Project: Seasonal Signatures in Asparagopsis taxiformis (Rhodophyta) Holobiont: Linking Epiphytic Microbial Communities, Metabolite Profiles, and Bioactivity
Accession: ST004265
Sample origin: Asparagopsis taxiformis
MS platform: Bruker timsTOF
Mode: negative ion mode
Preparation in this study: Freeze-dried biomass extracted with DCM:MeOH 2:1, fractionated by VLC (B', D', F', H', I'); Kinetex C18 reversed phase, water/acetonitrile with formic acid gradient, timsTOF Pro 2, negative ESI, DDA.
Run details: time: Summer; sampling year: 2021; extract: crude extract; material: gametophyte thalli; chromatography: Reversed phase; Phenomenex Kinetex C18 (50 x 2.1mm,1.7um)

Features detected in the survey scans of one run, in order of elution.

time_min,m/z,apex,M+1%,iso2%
11.12,578.4777,6.5e3,40,-
11.12,821.6443,6.5e3,65,59
11.12,692.2654,5.0e3,-,-
11.12,699.5068,4.9e3,-,-
11.12,711.4194,4.7e3,-,-
11.12,196.8425,3.5e3,-,-
11.12,586.3607,3.1e3,-,-
11.12,871.4571,3.1e3,73,-
11.12,845.6350,2.8e3,74,-
11.12,311.1169,2.6e3,-,-
11.12,674.2873,2.5e3,-,-
11.12,721.5442,2.2e3,-,-
11.12,688.9524,1.9e3,-,-
11.12,672.3516,1.8e3,-,-
11.15,240.0784,6.6e3,-,-
11.15,688.2672,3.9e3,-,-
11.15,621.4762,3.6e3,-,-
11.15,851.5513,2.5e3,-,-
11.15,707.5782,2.2e3,-,-
11.15,527.4462,2.0e3,-,-
11.15,154.9306,1.7e3,-,-
11.15,718.5745,1.5e3,-,-
11.17,343.0195,6.4e3,-,-
11.17,832.6756,5.8e3,-,-
11.17,623.4521,5.1e3,-,-
11.17,359.0140,3.2e3,-,-
11.17,741.4307,1.7e3,-,-
11.20,708.4057,5.0e3,-,-
11.20,126.9358,2.5e3,-,-
11.20,850.5792,2.3e3,-,-
11.20,807.5235,2.0e3,-,-
11.20,698.3762,1.8e3,-,-
11.20,852.5733,1.7e3,-,-
11.20,455.2712,1.7e3,-,-
11.22,607.4569,4.7e3,40,-
11.22,761.5728,3.2e3,-,-
11.22,722.4203,3.1e3,-,-
11.22,702.3042,2.8e3,-,-
11.25,485.3207,7.7e3,-,-
11.25,673.5069,7.1e3,43,-
11.25,481.3307,3.9e3,-,-
11.25,689.5024,3.6e3,50,-
11.25,477.2877,2.9e3,-,-
11.25,732.5378,1.8e3,-,-
11.25,581.4335,1.7e3,-,-
11.28,668.3167,9.9e3,36,-
11.28,519.3239,8.8e3,38,37
11.28,640.2882,6.2e3,-,-
11.28,682.3316,6.0e3,33,-
11.28,712.5359,3.0e3,-,-
11.28,758.5398,2.5e3,-,-
11.28,421.1481,2.5e3,-,-
11.28,772.5557,2.3e3,-,-
11.31,605.4776,6.0e3,43,-
11.31,409.0110,3.5e3,-,-
11.31,570.2426,2.6e3,-,-
11.31,221.1546,1.6e3,-,-
11.34,628.4703,7.3e3,46,45
11.34,790.2752,4.3e3,-,-
11.34,592.4934,4.2e3,-,-
11.34,363.3264,4.0e3,-,-
11.34,624.5197,3.9e3,-,-
11.34,495.3233,3.5e3,-,-
11.34,239.0937,3.5e3,-,-
11.34,638.5000,2.7e3,-,-
11.34,719.4883,1.4e3,-,-
11.36,298.2389,9.0e3,-,-
11.36,804.2908,5.5e3,36,-
11.36,708.2548,3.0e3,-,-
11.36,670.5254,2.8e3,-,-
11.36,316.2490,2.3e3,-,-
11.39,476.2747,5.9e3,32,-
11.39,556.3004,4.6e3,35,-
11.39,536.2939,2.1e3,-,-
11.39,706.3886,1.5e3,-,-
11.41,496.2811,5.8e3,31,-
11.41,391.0208,4.1e3,-,-
11.41,405.0362,3.5e3,-,-
11.41,332.2953,2.9e3,-,-
11.41,345.0152,2.9e3,-,-
11.41,618.3005,1.7e3,-,-
11.41,673.2767,1.6e3,-,-
11.44,430.1607,8.1e3,-,-
11.44,437.3182,4.6e3,-,-
11.44,305.0030,3.4e3,-,-
11.44,301.0402,1.4e3,-,-
11.47,640.4705,3.7e3,-,-
11.47,604.4932,2.8e3,-,-
11.47,787.5478,1.5e3,-,-
11.49,461.3624,8.5e3,-,-
11.51,997.6071,9.0e3,56,22
11.51,983.5925,4.9e3,59,-
11.51,973.5634,4.8e3,56,51
11.51,937.5867,2.2e3,-,-
11.51,734.3082,1.9e3,-,-
11.51,377.8550,1.6e3,-,-
11.51,361.2574,1.5e3,-,-
11.53,643.4572,4.7e3,48,-
11.53,374.8604,2.1e3,-,-
11.53,735.4837,1.4e3,-,-
11.53,254.9257,1.1e3,-,-
11.55,379.8507,1.4e3,-,-
11.57,234.9203,1.8e3,-,-
11.59,440.8136,3.9e3,-,-
11.59,555.3540,1.7e3,-,-
11.61,602.4558,2.4e3,-,-
11.63,174.9535,1.6e3,-,-
11.65,163.0958,4.9e3,-,-
11.65,411.2566,4.3e3,-,-
11.65,661.5794,1.4e3,-,-
11.67,156.9431,1.9e3,-,-
11.67,325.3114,1.7e3,-,-
11.67,243.0688,1.7e3,-,-
11.68,322.8767,7.4e3,-,-
11.68,100.9676,7.0e3,-,-
11.68,124.9664,3.1e3,-,-
11.68,301.8739,2.2e3,-,-
11.68,413.2526,2.2e3,-,-
11.68,473.2188,1.8e3,-,-
11.68,491.2292,1.4e3,-,-
11.70,305.0314,4.2e3,-,-
11.70,555.1873,1.8e3,-,-
11.70,258.9180,1.7e3,-,-
11.70,386.9998,1.5e3,-,-
11.70,312.8224,1.2e3,-,-
11.70,402.8490,1.1e3,-,-
11.72,466.8043,5.1e3,-,-
11.72,123.9689,4.7e3,-,-
11.72,442.8096,3.6e3,35,39
11.72,493.2252,2.5e3,-,-
11.72,182.9372,1.8e3,-,-
11.74,242.9034,4.1e3,-,-
11.74,524.7780,3.3e3,-,-
11.74,324.8722,2.4e3,-,-
11.74,441.8130,1.6e3,-,-
11.74,268.9279,1.4e3,-,-
11.76,240.9076,9.0e3,-,-
11.76,302.8706,2.9e3,-,-
11.76,179.9446,2.5e3,-,-
11.76,404.8446,2.2e3,-,-
11.76,522.7819,1.9e3,-,-
11.76,438.8179,1.7e3,-,-
11.76,468.8003,1.6e3,-,-
11.76,323.8757,1.4e3,-,-
11.76,383.0078,1.3e3,-,-
11.78,160.9342,3.0e3,-,-
11.78,460.8203,2.7e3,-,-
11.78,386.8332,2.1e3,-,-
11.78,467.8039,1.8e3,-,-
11.78,462.8163,1.2e3,-,-
11.79,180.9406,9.9e3,-,-
11.79,303.0357,3.2e3,-,-
11.79,527.2070,1.8e3,-,-
11.79,471.2230,1.8e3,-,-
11.81,380.8474,3.8e3,-,-
11.81,381.0127,1.8e3,-,-
11.83,376.8554,7.6e3,26,87
11.83,176.9492,5.5e3,-,-
11.83,239.9111,4.8e3,-,-
11.83,158.9384,4.7e3,-,-
11.83,172.9577,2.4e3,-,-
11.83,525.2098,2.2e3,-,-
11.85,237.9155,6.9e3,-,-
11.85,316.8890,3.0e3,-,-
11.85,254.9263,2.1e3,-,-
11.85,290.9028,2.0e3,-,-
11.85,336.8506,1.7e3,-,-
11.87,256.9223,2.8e3,-,-
11.87,374.8601,2.8e3,-,-
11.87,617.1458,1.5e3,-,-
11.87,184.8633,1.4e3,-,-
11.89,314.8932,2.3e3,-,-
11.89,138.8751,1.7e3,-,-
11.90,136.8772,1.6e3,-,-
11.90,198.8927,1.4e3,-,-
11.92,154.9473,2.7e3,-,-
11.97,286.8903,3.5e3,-,-
11.97,188.9052,3.2e3,-,-
11.99,246.8979,4.7e3,-,-
11.99,180.9267,2.2e3,-,-
11.99,486.0595,1.8e3,-,-
11.99,304.8573,1.7e3,-,-
11.99,130.9517,1.6e3,-,-
11.99,120.9486,1.6e3,-,-
12.01,116.9723,2.3e3,-,-
12.01,472.1777,1.9e3,-,-
12.01,248.8945,1.8e3,-,-
12.01,276.8741,1.4e3,-,-
12.02,352.8621,4.9e3,-,-
12.02,242.8727,2.6e3,-,-
12.02,236.8702,2.4e3,-,-
12.02,473.1768,1.9e3,-,-
12.02,474.1784,1.2e3,-,-
12.04,234.8721,3.8e3,-,-
12.04,475.1782,2.7e3,-,-
12.04,508.0548,2.4e3,67,-
12.04,469.1782,1.6e3,-,-
12.04,288.8879,1.4e3,-,-
12.06,240.8707,6.2e3,-,-
12.06,118.9516,4.6e3,-,-
12.06,237.8709,3.9e3,-,-
12.06,156.8947,2.1e3,-,-
12.06,354.8587,1.7e3,-,-
12.08,238.8698,3.8e3,-,-
12.10,392.8553,3.8e3,-,-
12.10,134.8944,3.1e3,-,-
12.10,160.8926,3.0e3,-,-
12.10,239.8709,2.7e3,-,-
12.10,159.8936,2.6e3,-,-
12.10,216.9342,2.1e3,-,-
12.12,428.8599,2.1e3,-,-
12.12,322.8980,2.1e3,-,-
12.14,162.8934,3.6e3,-,-
12.14,164.8968,2.0e3,-,-
12.14,256.9266,1.8e3,-,-
12.14,394.8523,1.5e3,-,-
12.14,161.8939,1.4e3,-,-
12.16,534.8183,1.3e3,-,-
12.18,368.8840,1.8e3,-,-
12.18,166.9575,1.6e3,-,-
12.18,628.7696,1.3e3,-,-
12.18,328.8903,1.2e3,-,-
12.20,376.9061,2.5e3,-,-
12.20,414.8648,1.2e3,-,-
12.22,416.8412,3.3e3,-,-
12.22,401.8706,2.3e3,-,-
12.22,416.8989,2.2e3,-,-
12.22,417.8613,2.0e3,-,-
12.22,540.8202,1.9e3,-,-
12.22,559.8145,1.8e3,-,-
12.22,196.9032,1.8e3,-,-
12.22,362.8904,1.7e3,-,-
12.22,562.7995,1.6e3,-,-
12.22,381.8754,1.2e3,-,-
12.24,612.7963,5.2e3,-,-
12.24,141.0167,4.3e3,-,-
12.24,162.9598,3.8e3,-,-
12.24,824.7235,2.8e3,-,-
12.25,117.9285,5.7e3,-,-
12.25,310.8775,2.9e3,-,-
12.25,546.8237,2.7e3,-,-
12.25,114.9338,2.6e3,-,-
12.25,632.7937,1.4e3,-,-
12.25,579.8115,1.4e3,-,-
12.25,474.8474,1.4e3,-,-
12.27,440.8600,9.3e3,-,-
12.27,506.8317,5.9e3,-,-
12.27,347.8864,5.2e3,-,-
12.27,140.9780,4.3e3,-,-
12.27,195.9057,3.0e3,-,-
12.27,456.8336,2.7e3,-,-
12.27,408.8554,1.8e3,-,-
12.27,640.7816,1.7e3,-,-
12.27,580.8118,1.6e3,-,-
12.29,458.8253,2.2e3,-,-
12.29,310.9347,2.2e3,-,-
12.29,373.8846,1.7e3,-,-
12.31,367.8826,4.3e3,-,-
12.31,434.8548,3.1e3,-,-
12.31,384.8762,2.7e3,-,-
12.31,436.8428,2.7e3,-,-
12.31,718.7602,1.9e3,-,-
12.31,375.8699,1.6e3,-,-
12.32,204.9129,2.4e3,-,-
12.32,270.9422,2.2e3,-,-
12.32,564.7900,1.8e3,-,-
12.32,632.7937,1.4e3,-,-
12.32,410.8621,1.2e3,-,-
12.34,350.8697,3.6e3,-,-
12.34,244.9055,2.5e3,-,-
12.34,253.0929,2.3e3,-,-
12.34,246.9424,2.3e3,-,-
12.34,522.8050,1.4e3,-,-
12.34,390.8317,1.2e3,-,-
12.36,142.9960,1.6e3,-,-
12.36,184.9677,1.5e3,-,-
12.36,328.8889,1.4e3,-,-
12.36,670.7552,1.3e3,-,-
12.36,284.8675,1.3e3,-,-
12.38,348.8888,1.2e3,-,-
12.39,396.8614,1.5e3,-,-
12.44,312.8226,1.3e3,-,-
12.44,404.8572,1.1e3,-,-
12.48,370.8721,2.9e3,-,-
12.48,118.9268,1.8e3,-,-
12.50,176.8951,2.0e3,-,-
12.50,244.8745,1.9e3,-,-
12.50,204.9704,1.9e3,-,-
12.50,304.9007,1.7e3,-,-
12.50,450.8298,1.2e3,-,-
12.51,330.8797,1.9e3,-,-
12.51,138.9105,1.5e3,-,-
12.56,226.8300,2.4e3,-,-
12.58,264.9081,3.0e3,-,-
12.70,272.8831,3.1e3,-,-
12.70,198.9364,1.6e3,-,-
12.72,224.9156,2.7e3,-,-
12.79,260.8922,1.7e3,-,-
12.91,158.9436,1.6e3,-,-
13.10,176.9359,1.7e3,-,-
13.10,196.9028,1.4e3,-,-
13.16,188.9051,1.3e3,-,-
13.20,204.9706,1.5e3,-,-
13.22,244.9060,1.5e3,-,-
13.25,142.9958,1.5e3,-,-
13.27,226.8304,1.4e3,-,-
13.27,217.0030,1.2e3,-,-
13.34,309.8234,1.5e3,-,-
13.34,201.0253,1.4e3,-,-
13.35,328.8807,1.6e3,-,-
13.46,330.8793,1.5e3,-,-
13.51,436.8418,1.3e3,-,-
13.52,222.9150,2.0e3,-,-
13.52,246.9299,1.4e3,-,-
13.54,204.9704,1.6e3,-,-
13.56,434.8507,1.7e3,-,-
13.56,394.8506,1.4e3,-,-
13.58,350.8699,2.5e3,-,-
13.58,416.8410,2.1e3,-,-
13.58,328.8826,1.8e3,-,-
13.58,310.9345,1.3e3,-,-
13.61,400.8676,7.3e3,-,-
13.63,440.8600,3.5e3,-,-
13.63,310.8773,2.8e3,-,-
13.63,376.9064,1.8e3,-,-
13.65,506.8317,1.8e3,-,-
13.67,144.9647,4.3e3,-,-
13.67,138.9104,1.7e3,-,-
13.68,140.9780,3.5e3,-,-
13.68,204.9129,3.4e3,-,-
13.68,244.8747,2.0e3,-,-
13.68,343.0621,2.0e3,-,-
13.68,253.0930,1.4e3,-,-
13.70,299.0442,5.0e3,-,-
13.70,512.9805,2.5e3,-,-
13.70,472.9874,1.8e3,-,-
13.72,221.0670,8.0e3,16,-
13.72,301.0517,6.4e3,-,-
13.72,407.0156,3.1e3,-,-
13.72,447.0078,1.7e3,-,-
13.72,339.0032,1.7e3,-,-
13.74,341.0443,2.4e3,-,-
13.74,321.0805,2.4e3,-,-
13.77,221.1542,9.5e3,-,-
13.77,220.1469,4.3e3,-,-
13.77,315.1571,3.6e3,-,-
13.77,355.1498,1.9e3,-,-
13.79,184.9676,1.4e3,-,-
13.81,246.9425,1.3e3,-,-
13.82,161.1000,2.2e3,-,-
13.82,116.9721,1.1e3,-,-
13.84,286.8904,2.1e3,-,-
13.84,166.9572,1.5e3,-,-
13.86,352.8622,2.5e3,-,-
13.86,237.0983,2.1e3,-,-
13.87,244.9058,2.2e3,-,-
13.87,178.9027,1.4e3,-,-
13.89,392.8542,1.7e3,-,-
13.91,246.8979,2.4e3,-,-
13.91,134.8944,1.8e3,-,-
13.93,544.9662,5.1e3,-,-
13.93,480.9707,1.9e3,-,-
13.93,508.0546,1.6e3,-,-
13.94,221.1546,6.1e3,-,-
13.94,277.1839,5.3e3,-,-
13.94,292.1917,3.6e3,-,-
13.96,265.1482,1.9e3,-,-
13.98,206.1549,2.6e3,-,-
13.98,594.9621,1.8e3,-,-
14.00,291.1996,4.0e3,-,-
14.01,180.9259,1.6e3,-,-
14.03,311.1685,2.9e3,-,-
14.06,305.2150,2.0e3,-,-
14.08,271.2272,1.3e3,-,-
14.10,325.1840,4.9e3,-,-
14.15,341.2511,1.4e3,-,-
14.17,274.1809,1.9e3,-,-
14.20,337.2053,2.6e3,-,-
14.20,359.2617,2.4e3,-,-
14.22,221.1546,1.1e3,-,-
14.24,473.2816,5.4e3,-,-
14.24,357.2463,1.6e3,-,-
14.26,297.2431,2.1e3,-,-
14.27,325.3108,2.4e3,-,-
14.27,566.4775,1.9e3,-,-
14.31,199.1701,4.7e3,-,-
14.33,465.2230,1.6e3,-,-
14.35,383.1739,3.0e3,-,-
14.35,339.2355,2.6e3,-,-
14.35,429.2459,2.4e3,-,-
14.37,467.2301,2.6e3,-,-
14.37,465.3124,2.3e3,-,-
14.38,467.2855,7.5e3,35,20
14.38,281.2484,1.3e3,-,-
14.38,299.2586,1.3e3,-,-
14.40,172.8427,2.0e3,-,-
14.40,617.4801,1.8e3,-,-
14.40,365.2176,1.4e3,-,-
14.40,351.2025,1.2e3,-,-
14.42,679.5470,6.6e3,-,-
